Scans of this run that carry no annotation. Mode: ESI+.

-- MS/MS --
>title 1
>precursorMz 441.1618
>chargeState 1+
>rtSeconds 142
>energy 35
114.0661 [100.0]
115.0695 [3.7]
224.0005 [8.1]

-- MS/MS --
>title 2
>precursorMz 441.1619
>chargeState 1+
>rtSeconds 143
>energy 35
114.0661 [100.0]
115.0696 [3.1]
224.0005 [9.2]

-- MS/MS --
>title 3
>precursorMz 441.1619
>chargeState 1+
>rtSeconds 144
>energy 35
114.0662 [100.0]
115.0696 [3.7]
224.0003 [10.4]

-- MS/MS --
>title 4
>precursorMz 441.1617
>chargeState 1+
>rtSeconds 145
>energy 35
114.0661 [100.0]
115.0696 [4.4]
224.0006 [10.6]

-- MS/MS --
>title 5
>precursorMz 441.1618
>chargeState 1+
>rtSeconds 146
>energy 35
114.0662 [100.0]
115.0696 [3.8]
224.0005 [12.6]

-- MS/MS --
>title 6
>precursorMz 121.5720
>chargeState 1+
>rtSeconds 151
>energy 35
61.0396 [100.0]

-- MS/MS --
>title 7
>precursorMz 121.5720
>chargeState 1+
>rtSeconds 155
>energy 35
61.0396 [100.0]

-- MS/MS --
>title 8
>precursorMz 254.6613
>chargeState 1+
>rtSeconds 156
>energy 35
194.1287 [14.2]
195.1128 [100.0]
196.1162 [12.7]
212.1397 [2.6]
237.1347 [8.7]

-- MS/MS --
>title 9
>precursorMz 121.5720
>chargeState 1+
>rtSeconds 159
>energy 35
61.0395 [100.0]

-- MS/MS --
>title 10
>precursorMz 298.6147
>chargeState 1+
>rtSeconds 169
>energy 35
166.0723 [100.0]
167.0761 [6.1]

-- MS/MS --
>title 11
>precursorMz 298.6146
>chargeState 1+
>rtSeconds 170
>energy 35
166.0723 [100.0]
167.0762 [6.0]

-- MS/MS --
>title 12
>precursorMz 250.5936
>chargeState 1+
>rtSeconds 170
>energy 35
136.0617 [100.0]
137.0588 [2.3]
137.0652 [5.4]
168.0654 [2.2]

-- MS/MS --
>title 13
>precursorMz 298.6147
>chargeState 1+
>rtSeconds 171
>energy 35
166.0723 [100.0]
167.0763 [5.5]

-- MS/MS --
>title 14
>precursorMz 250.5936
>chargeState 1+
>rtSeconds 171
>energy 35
136.0617 [100.0]
137.0652 [5.2]
168.0656 [3.3]

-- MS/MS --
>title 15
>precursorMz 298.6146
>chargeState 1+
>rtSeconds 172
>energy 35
166.0724 [100.0]
167.0762 [5.7]

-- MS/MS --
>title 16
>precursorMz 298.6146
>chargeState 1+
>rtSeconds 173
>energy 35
166.0723 [100.0]
167.0762 [5.9]

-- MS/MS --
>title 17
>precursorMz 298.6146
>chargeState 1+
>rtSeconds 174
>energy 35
166.0723 [100.0]
167.0762 [5.0]
226.3761 [2.5]

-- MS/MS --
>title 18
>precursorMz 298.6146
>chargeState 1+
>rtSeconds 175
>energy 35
166.0723 [100.0]
167.0760 [6.2]
226.3656 [2.1]

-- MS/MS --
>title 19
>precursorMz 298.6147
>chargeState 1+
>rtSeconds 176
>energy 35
166.0723 [100.0]
167.0762 [5.6]

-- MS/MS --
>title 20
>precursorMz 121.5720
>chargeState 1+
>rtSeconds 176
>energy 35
61.0396 [100.0]

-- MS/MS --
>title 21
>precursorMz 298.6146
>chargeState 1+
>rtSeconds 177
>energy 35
136.0618 [2.0]
166.0723 [100.0]
167.0762 [6.4]

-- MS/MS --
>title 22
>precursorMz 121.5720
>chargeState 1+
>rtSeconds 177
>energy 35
61.0396 [100.0]

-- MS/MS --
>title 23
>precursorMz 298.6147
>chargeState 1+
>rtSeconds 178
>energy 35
136.0618 [3.1]
166.0723 [100.0]
167.0763 [5.8]

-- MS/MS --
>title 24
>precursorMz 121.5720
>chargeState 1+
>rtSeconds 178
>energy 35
61.0395 [100.0]

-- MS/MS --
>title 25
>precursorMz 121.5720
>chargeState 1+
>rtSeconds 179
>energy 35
61.0396 [100.0]

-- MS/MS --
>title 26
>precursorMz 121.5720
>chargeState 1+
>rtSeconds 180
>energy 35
61.0396 [100.0]

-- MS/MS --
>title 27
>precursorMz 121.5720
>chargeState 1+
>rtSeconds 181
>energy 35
61.0396 [100.0]

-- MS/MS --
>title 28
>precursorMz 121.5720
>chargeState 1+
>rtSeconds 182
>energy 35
61.0396 [100.0]

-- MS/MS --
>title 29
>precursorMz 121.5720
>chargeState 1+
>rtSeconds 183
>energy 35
61.0396 [100.0]

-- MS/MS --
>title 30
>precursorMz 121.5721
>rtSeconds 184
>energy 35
61.0396 [100.0]

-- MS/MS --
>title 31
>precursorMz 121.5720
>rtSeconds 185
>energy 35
61.0396 [100.0]

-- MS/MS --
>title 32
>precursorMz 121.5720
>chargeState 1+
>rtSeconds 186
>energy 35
61.0396 [100.0]

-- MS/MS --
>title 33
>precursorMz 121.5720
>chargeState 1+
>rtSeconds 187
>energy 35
61.0396 [100.0]

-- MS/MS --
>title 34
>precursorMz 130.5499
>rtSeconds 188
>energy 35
74.0237 [2.9]
84.0444 [100.0]
84.0808 [4.0]
85.0478 [6.2]
88.0394 [4.0]
89.0184 [5.7]
98.0237 [4.3]
114.0913 [4.5]

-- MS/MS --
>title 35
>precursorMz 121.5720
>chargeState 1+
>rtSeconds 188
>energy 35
61.0396 [100.0]

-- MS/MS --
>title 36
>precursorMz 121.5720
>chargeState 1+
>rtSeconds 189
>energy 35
61.0396 [100.0]

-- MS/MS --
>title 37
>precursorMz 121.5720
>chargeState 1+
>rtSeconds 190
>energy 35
61.0396 [100.0]

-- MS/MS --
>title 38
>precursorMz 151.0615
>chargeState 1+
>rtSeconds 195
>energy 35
110.0350 [2.7]
151.0614 [100.0]

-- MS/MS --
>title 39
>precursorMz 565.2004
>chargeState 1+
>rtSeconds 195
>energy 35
151.0614 [100.0]
152.0649 [4.8]
226.3720 [6.5]

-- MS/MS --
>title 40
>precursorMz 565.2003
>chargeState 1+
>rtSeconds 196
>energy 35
151.0614 [100.0]
152.0650 [4.9]

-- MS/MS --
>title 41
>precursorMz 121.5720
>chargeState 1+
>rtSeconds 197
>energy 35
61.0396 [100.0]

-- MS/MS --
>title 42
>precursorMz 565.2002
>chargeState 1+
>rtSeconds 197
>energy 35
151.0614 [100.0]
152.0648 [5.8]

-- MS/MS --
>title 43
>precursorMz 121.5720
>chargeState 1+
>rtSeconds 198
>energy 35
61.0396 [100.0]

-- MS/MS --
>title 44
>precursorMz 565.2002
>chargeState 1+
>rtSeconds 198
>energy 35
151.0614 [100.0]
152.0649 [4.9]

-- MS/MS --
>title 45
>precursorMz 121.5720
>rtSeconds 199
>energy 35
61.0396 [100.0]

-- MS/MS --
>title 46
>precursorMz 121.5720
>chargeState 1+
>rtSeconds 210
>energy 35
61.0396 [100.0]

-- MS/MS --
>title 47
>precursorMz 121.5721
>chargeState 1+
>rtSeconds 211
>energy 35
61.0396 [100.0]

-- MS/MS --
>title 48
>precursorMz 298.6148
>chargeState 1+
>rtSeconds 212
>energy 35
166.0723 [100.0]
167.0762 [6.0]

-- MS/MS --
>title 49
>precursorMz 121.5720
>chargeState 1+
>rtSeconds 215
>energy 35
61.0396 [100.0]

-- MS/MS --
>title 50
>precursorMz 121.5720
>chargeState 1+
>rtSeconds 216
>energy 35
61.0396 [100.0]

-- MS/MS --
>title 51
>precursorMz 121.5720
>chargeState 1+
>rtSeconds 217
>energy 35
61.0396 [100.0]

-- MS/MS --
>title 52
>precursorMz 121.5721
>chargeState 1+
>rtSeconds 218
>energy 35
61.0396 [100.0]

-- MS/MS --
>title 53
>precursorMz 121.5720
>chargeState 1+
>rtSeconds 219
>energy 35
61.0396 [100.0]

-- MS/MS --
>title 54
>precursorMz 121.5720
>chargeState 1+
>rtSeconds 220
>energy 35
61.0396 [100.0]

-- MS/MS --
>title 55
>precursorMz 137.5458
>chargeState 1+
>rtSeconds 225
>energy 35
49.9910 [35.3]
55.0179 [43.2]
55.0543 [52.8]
65.0055 [61.7]
91.0545 [48.0]
95.0113 [36.9]
95.0491 [36.7]
110.0348 [59.0]
110.0599 [71.7]
121.0650 [100.0]

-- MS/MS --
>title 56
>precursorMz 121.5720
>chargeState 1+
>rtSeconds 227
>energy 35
61.0396 [100.0]

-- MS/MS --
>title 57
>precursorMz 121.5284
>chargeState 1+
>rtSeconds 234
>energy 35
61.0396 [100.0]
111.0441 [3.2]

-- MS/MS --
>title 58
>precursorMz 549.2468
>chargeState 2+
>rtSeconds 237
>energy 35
132.0656 [19.5]
171.0768 [16.1]
226.3741 [96.6]
229.1184 [100.0]
230.1219 [12.1]
448.2009 [9.6]
513.2422 [10.1]
628.2690 [18.7]
671.3096 [19.2]
699.3041 [25.7]
700.3059 [12.3]
770.3405 [10.4]
798.3375 [36.9]
799.3381 [11.5]
841.3820 [41.7]
842.3860 [18.3]
869.3748 [59.1]
870.3813 [24.1]

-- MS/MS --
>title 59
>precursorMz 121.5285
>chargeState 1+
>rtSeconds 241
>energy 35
61.0396 [100.0]

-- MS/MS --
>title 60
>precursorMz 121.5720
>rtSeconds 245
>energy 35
61.0396 [100.0]

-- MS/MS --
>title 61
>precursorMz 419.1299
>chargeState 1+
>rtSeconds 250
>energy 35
61.0396 [68.3]
137.0597 [3.9]
165.0546 [100.0]
166.0578 [8.5]
183.0652 [33.1]
189.0546 [3.2]
209.0816 [2.4]
243.0055 [2.4]

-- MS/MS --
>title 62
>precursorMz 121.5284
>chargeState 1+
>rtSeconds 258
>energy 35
61.0396 [100.0]

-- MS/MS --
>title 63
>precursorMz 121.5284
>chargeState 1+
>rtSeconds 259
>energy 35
61.0396 [100.0]

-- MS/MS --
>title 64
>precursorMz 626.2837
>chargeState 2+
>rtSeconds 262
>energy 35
157.0973 [15.2]
171.0764 [29.5]
226.3631 [50.3]
226.3806 [54.9]
268.1294 [15.2]
286.1399 [63.3]
383.1927 [59.0]
448.2007 [26.9]
628.2695 [18.2]
671.3091 [29.6]
699.3036 [25.6]
798.3375 [37.6]
799.3422 [13.3]
841.3785 [39.5]
869.3730 [100.0]
870.3773 [44.9]
871.3839 [20.6]
966.4264 [15.2]

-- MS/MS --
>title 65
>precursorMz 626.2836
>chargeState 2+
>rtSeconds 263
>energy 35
143.0816 [10.6]
171.0763 [21.5]
173.0924 [14.6]
213.1234 [11.4]
226.3721 [100.0]
286.1396 [37.2]
383.1924 [60.8]
384.1964 [8.9]
448.2000 [18.7]
448.7021 [10.0]
628.2690 [11.6]
671.3096 [19.2]
699.3039 [20.4]
798.3360 [13.5]
841.3800 [27.6]
842.3854 [10.9]
869.3728 [71.2]
870.3758 [27.1]

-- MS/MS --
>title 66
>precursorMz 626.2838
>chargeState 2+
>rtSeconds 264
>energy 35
171.0763 [13.5]
173.0926 [12.0]
173.1285 [12.3]
201.1234 [11.3]
213.1233 [23.4]
226.3725 [100.0]
286.1401 [41.5]
383.1926 [46.5]
414.2350 [13.0]
448.1986 [11.2]
628.2679 [12.3]
671.3094 [18.9]
699.3051 [22.9]
700.3105 [10.9]
798.3374 [19.2]
841.3806 [28.0]
869.3716 [59.2]
870.3785 [25.4]

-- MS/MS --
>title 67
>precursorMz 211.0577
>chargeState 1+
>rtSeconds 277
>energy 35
70.0651 [3.4]
86.0600 [1.7]
100.9073 [1.4]
114.0548 [1.6]
124.0869 [1.6]
138.1607 [1.3]
150.0634 [1.4]
159.1291 [1.1]
194.0817 [2.0]
194.0919 [1.3]
211.0578 [100.0]

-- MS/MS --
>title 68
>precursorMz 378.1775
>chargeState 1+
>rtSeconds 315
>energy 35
114.0662 [100.0]
115.0695 [3.8]

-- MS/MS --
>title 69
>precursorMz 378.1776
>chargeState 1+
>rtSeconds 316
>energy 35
114.0662 [100.0]
115.0696 [5.2]
130.0499 [2.2]

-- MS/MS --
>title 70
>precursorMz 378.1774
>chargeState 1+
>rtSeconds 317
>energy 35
114.0662 [100.0]
115.0695 [2.9]
130.0498 [2.0]

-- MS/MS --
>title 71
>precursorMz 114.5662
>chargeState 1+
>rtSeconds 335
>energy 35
44.0495 [100.0]
86.0712 [51.3]

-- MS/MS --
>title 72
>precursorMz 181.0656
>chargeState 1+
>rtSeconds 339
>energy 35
105.0335 [100.0]
106.0368 [8.3]
135.0552 [3.2]

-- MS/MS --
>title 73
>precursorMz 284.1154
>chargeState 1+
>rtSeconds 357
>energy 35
72.1025 [5.6]
72.8768 [6.1]
80.0653 [6.6]
85.0283 [10.0]
104.0480 [5.9]
130.9252 [5.9]
136.0754 [6.6]
273.1903 [6.1]
284.1189 [100.0]

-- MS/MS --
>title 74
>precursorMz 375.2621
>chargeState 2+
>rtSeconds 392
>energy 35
83.0492 [100.0]
84.0525 [6.0]
85.0285 [2.9]
98.0965 [3.3]
99.0805 [2.5]
115.0756 [3.7]
116.0706 [6.0]
116.1070 [24.3]
127.0755 [3.6]
158.1176 [38.9]
159.1210 [4.1]
186.1490 [3.6]
226.3721 [12.9]
416.3015 [2.9]
434.3114 [8.1]
573.4128 [6.0]
591.4215 [24.0]
592.4234 [9.9]

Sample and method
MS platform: Thermo Orbitrap Exploris 480
Preparation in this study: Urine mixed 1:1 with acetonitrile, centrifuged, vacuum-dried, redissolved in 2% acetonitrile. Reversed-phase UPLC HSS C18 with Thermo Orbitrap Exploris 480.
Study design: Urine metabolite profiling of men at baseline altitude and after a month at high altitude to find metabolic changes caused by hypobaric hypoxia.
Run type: pooled QC
Run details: sample source: Solvent Mixture; material: Urine
Data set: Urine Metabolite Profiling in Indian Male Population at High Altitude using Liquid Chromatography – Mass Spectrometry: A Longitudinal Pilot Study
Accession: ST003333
